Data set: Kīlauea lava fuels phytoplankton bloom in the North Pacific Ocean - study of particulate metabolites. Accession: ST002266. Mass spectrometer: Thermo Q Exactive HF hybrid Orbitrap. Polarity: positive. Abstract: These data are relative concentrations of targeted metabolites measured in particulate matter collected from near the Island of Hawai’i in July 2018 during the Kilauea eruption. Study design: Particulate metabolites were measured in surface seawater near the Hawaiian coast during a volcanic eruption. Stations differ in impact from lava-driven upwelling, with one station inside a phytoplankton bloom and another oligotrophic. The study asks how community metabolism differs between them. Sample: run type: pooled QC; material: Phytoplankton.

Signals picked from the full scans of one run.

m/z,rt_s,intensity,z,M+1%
111.5218,151,3.7e4,-,-
111.0442,152,5.5e4,-,-
128.0708,153,3.4e4,-,-
177.5517,153,3.3e4,-,-
259.1476,153,5.5e5,1,16
219.0475,153,5.5e5,-,-
278.0272,153,3.1e5,-,-
177.0548,153,2.2e5,-,-
160.0230,153,1.5e5,-,-
180.5742,153,1.4e5,-,-
255.0113,153,1.3e5,-,-
354.0332,153,1.3e5,-,-
237.0754,153,1.2e5,-,-
184.5401,153,1.0e5,-,-
323.0910,153,8.2e4,-,-
189.0598,153,8.1e4,-,-
273.1266,153,7.1e4,-,-
298.0420,153,6.2e4,-,-
319.0537,153,5.6e4,-,-
228.2319,153,5.4e4,-,-
185.5591,153,4.9e4,-,-
317.0910,153,4.5e4,-,-
264.0469,153,4.5e4,-,-
329.0397,153,4.5e4,-,-
237.0008,153,4.4e4,-,-
380.0952,153,4.2e4,-,-
283.0060,153,4.1e4,-,-
391.0305,153,4.1e4,-,-
121.0650,153,3.8e4,-,-
97.0401,153,3.6e4,-,-
101.0714,153,3.4e4,-,-
341.1015,153,3.3e4,-,-
179.1068,153,3.2e4,-,-
339.0688,154,3.5e5,1,12
279.1593,154,1.5e5,-,-
170.0270,154,1.2e5,-,-
316.0529,154,9.9e4,-,-
159.0112,154,9.2e4,-,-
228.1052,154,8.4e4,-,-
354.0886,154,5.5e4,-,-
